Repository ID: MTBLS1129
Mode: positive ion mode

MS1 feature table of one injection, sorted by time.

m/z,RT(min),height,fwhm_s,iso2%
634.389,2.96,2.1e4,2,-
469.312,2.96,1.4e4,2,-
166.085,2.96,9.3e3,2,-
649.306,2.96,8.7e3,2,-
466.271,2.96,8.4e3,3,-
697.005,2.96,7.6e3,3,-
517.306,2.96,4.6e3,6,-
554.973,2.96,4.3e3,3,-
218.974,2.96,4.2e3,4,-
544.518,2.97,2.6e4,2,-
544.265,2.97,2.3e4,2,-
384.677,2.97,1.7e4,2,-
725.688,2.97,1.7e4,2,-
648.795,2.97,1.4e4,2,-
317.698,2.97,1.0e4,2,-
445.262,2.97,9.4e3,3,-
501.627,2.97,7.3e3,2,-
120.080,2.97,5.7e3,3,-
548.323,2.97,5.5e3,2,-
543.970,2.97,5.4e3,2,-
397.700,2.97,4.9e3,2,-
365.704,2.97,4.8e3,2,-
656.385,2.97,4.6e3,2,-
445.517,2.97,4.5e3,2,-
518.282,2.97,2.7e4,2,-
564.357,2.97,1.4e4,2,-
589.304,2.97,1.1e4,2,-
497.926,2.97,9.4e3,2,-
507.933,2.97,8.8e3,2,-
589.052,2.97,8.0e3,1,-
395.237,2.97,7.8e3,2,-
678.351,2.97,7.5e3,2,-
712.610,2.97,7.3e3,2,-
545.278,2.97,4.7e3,3,-
522.203,2.98,1.5e4,2,-
531.732,2.98,1.2e4,2,-
503.231,2.98,9.0e3,2,-
514.222,2.98,4.9e3,2,-
493.289,2.98,4.8e3,3,-
726.349,2.98,4.5e3,3,-
619.310,2.98,4.1e3,4,-
529.227,2.98,1.8e4,2,-
611.968,2.98,5.9e3,2,-
236.999,2.98,5.1e3,9,-
452.264,2.98,5.0e3,3,-
407.228,2.98,4.6e3,2,-
360.211,2.98,4.6e3,5,-
555.964,2.99,2.1e4,2,-
459.229,2.99,1.6e4,2,-
459.483,2.99,1.4e4,2,-
673.933,2.99,1.2e4,4,-
561.948,2.99,7.9e3,4,-
842.162,2.99,7.4e3,4,-
652.982,2.99,7.0e3,3,-
673.737,2.99,6.9e3,2,-
842.418,2.99,6.0e3,2,-
357.671,2.99,5.1e3,2,-
284.092,2.99,4.8e3,1,-
612.636,2.99,4.7e3,2,-
509.952,2.99,4.4e3,2,-
580.954,2.99,4.4e3,3,-
509.297,2.99,4.3e3,2,-
652.322,3.00,1.2e4,3,-
612.313,3.00,7.5e3,3,-
431.250,3.00,6.9e3,4,-
575.059,3.00,6.0e3,3,-
651.075,3.00,5.3e3,2,-
697.852,3.00,5.1e3,2,-
574.805,3.00,5.1e3,2,-
575.300,3.00,4.7e3,4,-
913.070,3.00,4.7e3,2,-
566.836,3.00,4.6e3,1,-
342.238,3.00,1.6e4,5,-
561.789,3.00,1.3e4,3,-
614.328,3.00,8.5e3,2,-
279.092,3.00,8.0e3,5,-
650.827,3.00,7.9e3,3,-
561.536,3.00,6.6e3,1,-
703.367,3.00,5.9e3,5,-
435.789,3.00,5.4e3,1,-
524.811,3.00,4.9e3,2,-
437.253,3.00,4.6e3,3,-
364.223,3.01,8.5e3,3,-
617.324,3.01,7.6e3,2,-
527.250,3.01,6.6e3,4,-
490.263,3.01,6.4e3,4,-
645.355,3.01,5.5e3,3,-
743.910,3.01,1.2e4,2,-
508.927,3.01,5.5e3,2,-
484.958,3.01,5.5e3,2,-
713.395,3.01,5.2e3,2,-
382.201,3.01,4.4e3,2,-
316.054,3.02,2.0e4,2,-
198.940,3.02,1.6e4,1,-
496.613,3.02,2.4e4,2,-
833.677,3.02,1.5e4,3,-
474.290,3.02,1.4e4,2,-
563.285,3.02,1.1e4,2,-
842.406,3.02,6.8e3,3,-
272.933,3.02,6.3e3,4,-
